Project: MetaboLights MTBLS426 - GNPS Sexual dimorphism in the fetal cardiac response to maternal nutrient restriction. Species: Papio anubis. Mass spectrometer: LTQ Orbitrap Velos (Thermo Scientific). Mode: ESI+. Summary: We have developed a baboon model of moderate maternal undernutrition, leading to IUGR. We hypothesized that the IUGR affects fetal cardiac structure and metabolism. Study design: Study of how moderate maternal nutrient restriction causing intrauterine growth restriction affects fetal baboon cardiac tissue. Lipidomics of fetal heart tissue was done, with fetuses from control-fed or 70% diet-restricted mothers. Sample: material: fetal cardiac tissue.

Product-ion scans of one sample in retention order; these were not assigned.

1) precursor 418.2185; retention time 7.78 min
92.0329(128); 118.9984(628); 119.9045(1000); 135.0261(182); 280.1941(156); 297.1587(736); 298.1494(142); 382.2762(144); 400.2937(494); 401.3875(386)

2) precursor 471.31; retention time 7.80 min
101.9898(791); 184.1503(264); 302.2823(302); 321.2574(155); 331.3313(139); 371.3106(361); 424.3998(1000); 453.3745(357); 454.3586(152); 462.9408(191)

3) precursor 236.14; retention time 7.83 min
95.8999(45); 136.0383(800); 142.0366(1000); 180.0811(220); 194.9594(80); 218.1985(81); 219.0554(365)

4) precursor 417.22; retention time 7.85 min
91.0715(44); 119.0092(1000); 120.0121(684); 121.0676(195); 127.0224(49); 134.0671(48); 278.2865(43); 279.1651(50); 296.2371(106); 297.2619(178)

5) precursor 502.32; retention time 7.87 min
118.9339(69); 361.3991(355); 415.3074(1000); 439.3345(56); 441.8706(72); 458.1653(54); 459.0344(116); 484.3650(55); 485.2339(87); 493.8040(57)

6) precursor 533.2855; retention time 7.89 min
432.3519(260); 473.2030(1000); 474.3064(265); 475.3331(252); 488.3206(666); 501.3491(370); 515.3937(628); 516.3969(259); 524.4316(216); 533.2932(211)

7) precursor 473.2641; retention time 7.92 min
374.3538(791); 414.4060(456); 415.2842(935); 416.3902(450); 425.4680(834); 429.3034(837); 437.4597(658); 441.3161(661); 455.1667(1000); 464.3770(622)

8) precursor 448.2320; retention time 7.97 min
290.1773(316); 297.0963(244); 392.1380(174); 413.3376(168); 416.2897(257); 417.4271(214); 426.2516(223); 430.2075(282); 431.1615(1000); 432.1755(209)

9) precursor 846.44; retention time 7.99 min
437.4727(189); 562.2676(191); 660.7844(222); 661.7154(1000); 760.9105(130); 795.8290(151); 799.5150(123); 801.5304(167); 810.6243(250); 828.6174(612)

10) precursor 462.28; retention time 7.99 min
119.0855(1000); 120.0887(581); 121.0920(118); 135.0805(257); 136.0839(163); 137.0867(38); 281.1382(39); 282.1430(46); 283.1443(53); 417.2179(116)

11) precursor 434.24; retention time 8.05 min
98.9840(118); 102.0912(576); 123.1168(341); 184.1726(59); 202.1075(1000); 234.1780(132); 284.1859(297); 284.6851(92); 334.7278(977); 384.7329(112)

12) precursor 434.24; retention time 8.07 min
102.1094(106); 202.2066(314); 234.2462(131); 334.7441(1000); 335.3768(137); 384.9359(583); 398.4704(89); 402.4634(82); 416.4386(200); 417.3193(622)

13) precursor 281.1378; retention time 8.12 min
111.0313(62); 119.0069(328); 129.0195(153); 134.9623(1000); 147.0506(154); 175.0302(36); 221.1696(39); 263.2263(133)

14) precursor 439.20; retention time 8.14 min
295.2558(235); 313.3002(472); 341.2502(229); 363.3072(271); 379.4201(293); 388.8276(279); 395.2159(518); 407.2116(256); 421.4033(1000); 422.4443(505)

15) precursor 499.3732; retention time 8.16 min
116.0789(416); 184.1944(214); 198.1876(224); 302.2262(1000); 316.3292(345); 365.2101(109); 399.3271(355); 424.3303(235); 438.4176(80); 481.3673(102)

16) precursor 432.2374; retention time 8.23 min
218.1802(73); 299.3067(58); 321.0675(110); 323.0203(58); 384.9076(205); 388.3209(91); 397.4257(479); 415.3443(604); 416.3230(1000); 424.6591(62)

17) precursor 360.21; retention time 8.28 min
146.1378(574); 185.1874(154); 256.2361(293); 261.1640(257); 281.1692(226); 311.2453(248); 315.1334(150); 319.1240(323); 342.1923(1000); 343.3136(954)

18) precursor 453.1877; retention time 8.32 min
208.0584(115); 298.2799(1000); 299.1783(649); 319.1874(184); 320.1926(124); 393.2841(229); 395.1571(146); 423.3805(179); 435.3134(792); 436.2292(338)

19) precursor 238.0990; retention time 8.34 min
168.1002(42); 182.1407(30); 207.0081(325); 220.1555(1000); 221.1930(123)

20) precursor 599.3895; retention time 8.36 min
159.0134(57); 184.1023(68); 216.0867(1000); 298.1934(614); 302.2328(374); 385.3296(608); 416.2960(460); 424.4544(68); 467.4328(827); 538.4402(70)

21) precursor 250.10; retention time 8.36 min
102.0910(47); 116.1069(38); 123.1168(27); 125.0151(106); 163.0310(108); 191.0622(255); 219.0569(849); 232.0888(550); 241.9877(27); 250.0993(1000)

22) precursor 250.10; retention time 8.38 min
190.9885(46); 192.0935(33); 205.0287(37); 209.1107(67); 219.1557(327); 232.0752(1000); 233.2181(123)

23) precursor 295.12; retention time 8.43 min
97.0552(141); 127.0345(93); 132.9876(544); 145.0704(95); 151.0733(67); 207.1631(79); 247.2038(54); 251.1928(76); 259.1139(107); 277.1584(1000)

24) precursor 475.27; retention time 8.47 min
303.1581(50); 363.2724(161); 415.2744(60); 416.3602(134); 419.2698(1000); 457.2940(56)

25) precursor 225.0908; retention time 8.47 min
105.0333(57); 165.0700(225); 197.0962(1000); 225.0912(559)

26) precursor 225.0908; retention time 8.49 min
151.0724(75); 153.0712(76); 165.1292(315); 166.1270(80); 179.1714(187); 183.1342(79); 197.1756(1000); 198.2391(48); 207.1569(999); 208.1376(167)

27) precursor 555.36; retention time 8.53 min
216.1774(481); 298.2560(1000); 323.2235(425); 341.3185(175); 416.4349(216); 423.4122(500); 495.2996(215); 525.4340(94); 537.3192(564); 538.4362(178)

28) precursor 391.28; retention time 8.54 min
124.9382(61); 149.0232(1000); 335.0446(132)

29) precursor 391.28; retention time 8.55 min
71.0705(145); 113.1262(444); 148.9612(1000); 167.0301(201); 261.2217(96); 279.2105(675); 348.2292(79); 359.2091(87); 373.4158(156); 374.1994(102)

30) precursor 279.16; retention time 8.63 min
129.0578(236); 133.0628(182); 149.0551(257); 151.0306(107); 167.0859(90); 191.1296(65); 205.1536(1000); 219.2636(99); 247.2987(110); 261.2508(460)

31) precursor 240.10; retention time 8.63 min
127.0122(309); 154.0231(79); 177.0468(50); 181.0592(416); 181.1702(50); 195.0571(140); 205.0421(62); 209.0538(1000); 222.0851(873); 223.0512(77)

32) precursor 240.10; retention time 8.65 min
149.0264(47); 177.0732(55); 180.1561(35); 180.9653(111); 195.0380(40); 198.9101(33); 209.0974(36); 221.2268(90); 222.1173(1000); 223.1611(279)

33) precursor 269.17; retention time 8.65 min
135.0805(59); 137.0961(39); 191.1427(54); 193.1588(89); 195.1378(1000); 237.1482(86); 239.0813(41); 251.2000(85); 254.1053(56); 269.1740(260)

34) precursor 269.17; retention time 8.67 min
135.0714(171); 155.0575(112); 183.1541(41); 193.2206(129); 195.1033(1000); 209.2193(38); 223.0777(131); 237.1421(500); 241.1534(109); 251.2221(537)

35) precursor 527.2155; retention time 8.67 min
101.0594(55); 127.0154(1000); 179.0467(164); 189.0311(503); 197.0572(109); 227.0680(531); 241.0626(277); 245.0937(586); 401.2091(397)

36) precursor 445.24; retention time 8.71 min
249.2159(34); 254.1813(44); 271.2810(124); 395.8025(38); 410.4903(63); 419.2465(31); 427.1450(212); 428.3006(130); 429.1960(1000); 437.0495(149)

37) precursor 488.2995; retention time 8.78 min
119.0259(76); 376.3288(68); 397.3602(46); 415.2751(1000); 428.4036(35); 431.4473(49); 432.3507(208); 443.2984(229); 470.3288(68); 471.3039(86)

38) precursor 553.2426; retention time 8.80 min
285.7360(41); 412.4422(101); 419.1510(72); 437.4349(38); 454.8447(57); 493.3330(98); 495.2452(1000); 508.7841(49); 517.1938(71); 535.2368(135)

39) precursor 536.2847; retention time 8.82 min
122.0938(602); 184.0329(149); 281.0658(206); 299.1333(189); 415.2334(196); 476.2958(214); 488.2375(292); 503.2387(347); 518.3619(527); 519.2536(1000)

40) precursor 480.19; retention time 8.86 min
462.4497(157); 463.2630(1000); 471.4104(125); 472.1218(48)

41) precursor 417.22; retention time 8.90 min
91.0703(45); 118.9628(1000); 119.9948(712); 120.9789(189); 126.9126(54); 132.9500(43); 279.0868(57); 295.0994(41); 296.1142(126); 297.0973(194)

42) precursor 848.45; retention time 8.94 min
551.6992(192); 568.1669(138); 575.5295(119); 688.2267(172); 715.5850(111); 761.7269(343); 770.5114(133); 794.8401(95); 812.7191(219); 830.6428(1000)

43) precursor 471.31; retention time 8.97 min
184.1321(48); 302.2315(94); 331.2317(193); 371.2927(1000); 372.2609(86); 415.4289(40); 424.3912(169)

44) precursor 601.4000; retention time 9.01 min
184.2157(679); 216.2306(660); 217.1921(487); 298.2755(903); 299.2957(1000); 300.3084(617); 386.3846(851); 387.4092(520); 469.5155(450); 501.5190(742)

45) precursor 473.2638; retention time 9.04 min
119.0846(116); 284.1864(80); 331.1856(104); 332.1901(250); 363.4297(88); 371.2175(280); 372.2207(1000); 373.2246(203); 425.3140(164); 435.6792(80)

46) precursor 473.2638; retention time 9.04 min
303.2386(67); 331.3514(135); 332.2600(147); 371.3638(271); 372.3015(1000); 373.3671(192); 415.2460(82); 425.4854(237); 455.4331(66); 464.1386(62)

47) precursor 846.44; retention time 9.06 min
524.6432(187); 568.5060(84); 575.6935(105); 661.7713(323); 688.6166(158); 767.1894(135); 787.8155(145); 810.5521(464); 826.2026(102); 828.6775(1000)

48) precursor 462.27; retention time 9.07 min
119.0854(1000); 120.0887(557); 121.0920(100); 129.0551(32); 135.0803(242); 136.0840(157); 137.0847(34); 282.1416(61); 283.1404(37); 417.2168(138)

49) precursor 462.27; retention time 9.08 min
119.0619(36); 407.1324(350); 414.7882(32); 416.3430(173); 417.2694(1000); 444.4004(62); 445.1968(91)

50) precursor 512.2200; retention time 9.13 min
379.2939(341); 410.3677(160); 450.1751(170); 452.2733(160); 453.2680(298); 454.1608(270); 462.4012(196); 494.4332(566); 495.4394(1000); 503.9519(200)

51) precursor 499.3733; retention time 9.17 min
116.0396(607); 184.1526(1000); 198.1843(243); 216.1666(341); 298.3158(450); 302.2126(610); 399.4191(817); 424.4927(172); 481.4822(200); 482.4682(252)

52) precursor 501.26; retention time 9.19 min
116.1073(177); 198.2290(158); 360.3273(893); 373.2426(359); 400.3694(207); 425.3116(168); 454.4585(164); 483.4381(448); 484.4946(1000); 492.4628(397)

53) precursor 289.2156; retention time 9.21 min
88.0722(59); 106.0002(166); 107.1072(108); 157.0938(56); 219.1254(1000); 220.0671(134); 243.1449(86); 247.1555(51); 271.3145(60); 277.0238(35)

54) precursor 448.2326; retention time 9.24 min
355.8669(1000); 390.4348(148); 391.2612(226); 392.2674(911); 403.3387(107); 406.0904(65); 430.3065(158); 431.3367(305); 432.1755(150); 439.6735(216)

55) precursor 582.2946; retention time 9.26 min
255.1887(146); 489.2698(206); 495.3044(1000); 496.5464(207); 512.1713(156); 523.3839(300); 538.5054(230); 547.4858(152); 564.3977(554); 573.1992(289)

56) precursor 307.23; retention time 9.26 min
113.0452(39); 164.9226(41); 209.1710(40); 219.1379(693); 251.0468(253); 286.9417(53); 289.2159(1000); 302.7346(42); 307.2261(456)

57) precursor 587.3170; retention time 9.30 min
123.1168(247); 125.0961(102); 176.0916(50); 202.1075(90); 216.1230(1000); 242.1386(48); 326.1960(99); 333.1655(49); 373.1967(753); 587.3171(339)

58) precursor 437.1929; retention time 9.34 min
250.1876(209); 299.2643(461); 303.2495(210); 335.2284(248); 351.7137(572); 377.1762(959); 379.2241(332); 392.4190(261); 401.3464(234); 419.4832(1000)

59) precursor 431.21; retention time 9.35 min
98.9839(1000); 99.0724(60); 145.8167(61); 145.9790(71); 182.9673(65); 189.9690(64); 208.9529(250); 210.9505(134); 311.2906(87); 331.1375(65)

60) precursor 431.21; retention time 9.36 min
260.7157(126); 297.1504(630); 319.1116(536); 321.0258(711); 371.2371(310); 375.3114(208); 387.1548(146); 399.3182(174); 413.3412(1000); 414.3318(123)

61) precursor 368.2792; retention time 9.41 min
85.0387(226); 125.0650(132); 132.9586(135); 157.0358(271); 189.0843(1000); 207.1221(532); 309.2602(668); 310.3456(285); 350.2728(764); 351.3500(378)

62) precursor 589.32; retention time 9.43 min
375.4146(280); 379.3064(664); 495.6908(244); 517.4985(262); 547.3152(211); 554.4083(306); 571.3707(1000); 572.6311(785); 576.7073(213); 582.1205(241)

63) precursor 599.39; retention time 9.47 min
159.0461(34); 166.1120(50); 184.1206(613); 216.1249(593); 298.2448(1000); 302.2512(249); 385.3215(272); 459.3323(73); 467.4638(279); 499.4465(692)

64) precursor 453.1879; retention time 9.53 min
265.2977(209); 319.3392(381); 320.3253(227); 384.2773(200); 391.8844(397); 393.2928(814); 394.2904(276); 411.3868(280); 431.2447(228); 435.3842(1000)

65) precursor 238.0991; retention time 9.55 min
124.0487(62); 136.0389(66); 138.0644(65); 178.0974(56); 181.0785(40); 192.8082(50); 195.9886(150); 207.0653(443); 220.0390(1000); 221.1111(391)

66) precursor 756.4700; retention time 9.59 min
102.0912(93); 184.0732(41); 184.1696(70); 302.1960(47); 373.1967(297); 385.2676(138); 455.2742(59); 656.3767(40); 709.4661(32); 756.4643(1000)

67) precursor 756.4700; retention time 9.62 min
184.0703(91); 373.1853(1000); 385.2654(594); 455.2461(458); 467.4333(380); 573.3537(283); 585.5194(99); 656.4308(224); 709.6263(228); 738.5142(91)

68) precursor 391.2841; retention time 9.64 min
71.0632(132); 113.1359(348); 149.0628(919); 167.0710(163); 261.1967(149); 279.1787(1000); 303.1976(83); 331.2273(154); 354.4148(118); 373.3168(348)

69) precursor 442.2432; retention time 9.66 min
216.1148(717); 228.0738(1000); 242.1577(50); 254.1615(110); 310.2445(52); 312.9545(50); 423.9254(79); 424.6673(71); 425.3070(72); 433.3564(206)

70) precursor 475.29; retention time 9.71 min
363.2579(132); 415.3132(31); 419.3287(1000); 430.4096(43); 439.4073(210); 457.4199(33)

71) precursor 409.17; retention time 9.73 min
193.1923(169); 255.2098(133); 273.1012(111); 349.2565(344); 363.3776(248); 377.3187(268); 378.1844(114); 390.6771(123); 391.4160(1000); 400.8588(198)

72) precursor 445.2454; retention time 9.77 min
271.1814(130); 341.1515(64); 385.0984(117); 402.3290(53); 403.1950(59); 413.4185(67); 427.2815(254); 428.0896(67); 429.2273(1000); 436.8477(239)

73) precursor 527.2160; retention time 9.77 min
101.0594(39); 127.0154(639); 179.0468(112); 189.0311(220); 197.0573(199); 227.0679(1000); 241.0625(225); 245.0936(543); 301.1559(31); 401.2088(908)

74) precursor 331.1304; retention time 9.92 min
101.0757(41); 139.0674(55); 174.9990(568); 181.0660(47); 231.1808(458); 253.1289(48); 275.1127(1000); 301.2548(61); 313.3326(149); 314.2475(57)

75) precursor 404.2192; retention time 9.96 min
213.1000(155); 311.7734(1000); 334.7380(139); 341.1871(210); 344.1070(210); 360.2019(284); 363.6957(190); 381.0604(139); 386.4185(966); 395.7330(157)

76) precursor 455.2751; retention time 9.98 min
123.0681(562); 168.0728(1000); 286.2290(527); 321.2616(80); 395.2565(149); 419.2699(114); 423.3207(83); 425.3630(269); 437.3418(132); 446.9035(262)

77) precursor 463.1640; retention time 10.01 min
312.8035(235); 353.8598(97); 392.9741(290); 407.1974(198); 408.2648(1000); 415.2725(113); 446.0674(268); 447.2308(312); 453.2880(144); 456.0498(358)

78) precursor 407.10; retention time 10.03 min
239.1746(81); 303.2716(98); 319.2917(89); 347.3059(153); 351.1939(146); 364.1001(92); 365.0843(106); 366.9435(154); 389.2805(1000); 397.9539(132)

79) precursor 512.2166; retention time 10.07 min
341.2518(84); 361.1206(203); 383.1381(164); 454.0703(74); 468.4851(81); 473.3104(64); 489.7997(76); 494.4415(176); 495.3051(1000); 501.2606(80)

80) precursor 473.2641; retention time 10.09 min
251.1882(250); 273.8411(229); 361.2830(229); 373.3838(332); 413.2856(687); 417.3974(386); 454.2577(274); 455.2283(1000); 456.4090(513); 464.7805(460)

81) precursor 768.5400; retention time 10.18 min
184.1309(134); 302.2515(56); 385.2963(381); 467.3762(1000); 468.3833(42); 585.5000(272); 627.6454(345); 668.5684(271); 724.6416(36); 750.4736(51)

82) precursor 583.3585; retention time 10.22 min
168.0687(700); 216.0634(925); 286.1820(78); 298.2979(80); 369.2908(1000); 383.0843(59); 416.3843(51); 451.3723(198); 454.9285(70); 565.4407(59)

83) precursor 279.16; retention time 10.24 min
123.0661(71); 132.9836(87); 149.0367(269); 167.0190(94); 179.0741(113); 195.1762(67); 204.9716(922); 237.1449(81); 243.2506(254); 261.1538(1000)

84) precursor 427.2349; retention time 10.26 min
129.0605(164); 185.1901(58); 269.2071(1000); 287.2451(238); 315.3687(172); 334.2007(91); 367.1624(66); 368.2482(58); 409.2913(193); 418.9242(62)

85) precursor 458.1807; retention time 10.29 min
118.9905(62); 369.2255(130); 387.1679(86); 397.9580(35); 440.2533(214); 441.2282(1000)

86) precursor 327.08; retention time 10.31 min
105.0378(320); 177.1925(161); 251.1357(1000); 253.3073(286); 255.2756(353); 267.1573(374); 268.1519(186); 295.3277(735); 309.1793(678); 310.1596(192)

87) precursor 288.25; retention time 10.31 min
106.0861(1000); 184.0175(54); 227.2006(326); 270.2440(35); 288.2534(577)

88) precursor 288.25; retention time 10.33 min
106.0268(1000); 227.1095(206); 245.2349(34); 246.0467(36); 247.1609(31); 270.2051(204); 271.1501(65)

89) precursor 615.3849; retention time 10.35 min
123.1168(158); 156.1388(45); 200.1643(141); 216.1230(1000); 242.1393(45); 298.2010(48); 314.1960(71); 371.2318(40); 401.2643(531); 615.3846(951)

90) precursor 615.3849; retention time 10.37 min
200.1374(135); 216.1280(579); 298.2733(96); 401.3639(1000); 402.4636(50); 483.4925(92); 557.5493(64); 572.6177(101); 597.4875(60); 598.4636(47)

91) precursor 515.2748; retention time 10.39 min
385.1019(337); 415.0152(470); 422.2888(1000); 432.7826(264); 443.6861(282); 449.0962(303); 456.3989(265); 470.9362(288); 497.0885(863); 505.8487(832)

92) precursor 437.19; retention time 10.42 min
249.3133(176); 323.1814(171); 377.2842(167); 392.0789(153); 393.4632(162); 395.0397(153); 405.3794(192); 419.3537(1000); 420.4399(183); 428.4827(249)

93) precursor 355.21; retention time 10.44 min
103.1070(334); 186.1655(278); 197.2344(228); 295.0851(193); 295.7637(200); 313.2003(225); 319.2135(327); 327.2933(244); 337.2210(1000); 338.2207(338)

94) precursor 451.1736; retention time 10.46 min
241.2850(435); 268.3004(322); 358.3896(227); 377.4177(232); 391.2135(382); 395.2375(547); 423.2127(301); 425.0437(575); 433.3823(1000); 434.3239(277)

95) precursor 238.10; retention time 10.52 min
152.1862(47); 178.9762(65); 195.9205(134); 207.0566(204); 208.2505(43); 210.1989(50); 220.0310(1000); 221.1570(132)

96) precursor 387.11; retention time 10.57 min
285.1783(62); 311.3874(77); 317.3048(63); 327.2655(82); 331.2080(1000); 337.0354(184); 351.3897(142); 355.3013(78); 369.4104(289); 370.3389(81)

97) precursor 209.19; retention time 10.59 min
121.0975(78); 123.0827(118); 139.1317(90); 144.9640(72); 151.1097(261); 153.1169(872); 163.1693(171); 167.1458(225); 191.1656(1000); 192.1429(109)

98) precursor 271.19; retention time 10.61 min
167.1713(403); 184.7763(65); 187.1833(68); 199.0530(70); 211.2614(190); 215.2669(84); 217.2470(129); 225.0976(66); 229.1128(235); 253.2267(1000)

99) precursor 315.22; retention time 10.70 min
96.8787(278); 100.9297(261); 109.0396(1000); 113.0960(643); 124.0005(260); 127.0503(848); 147.0811(284); 183.1380(373); 187.1102(417); 213.0853(283)

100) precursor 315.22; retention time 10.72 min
132.9817(189); 175.0859(188); 214.1366(168); 215.1115(194); 255.2223(350); 258.8018(130); 260.2034(146); 272.3233(127); 273.1040(252); 297.2153(1000)
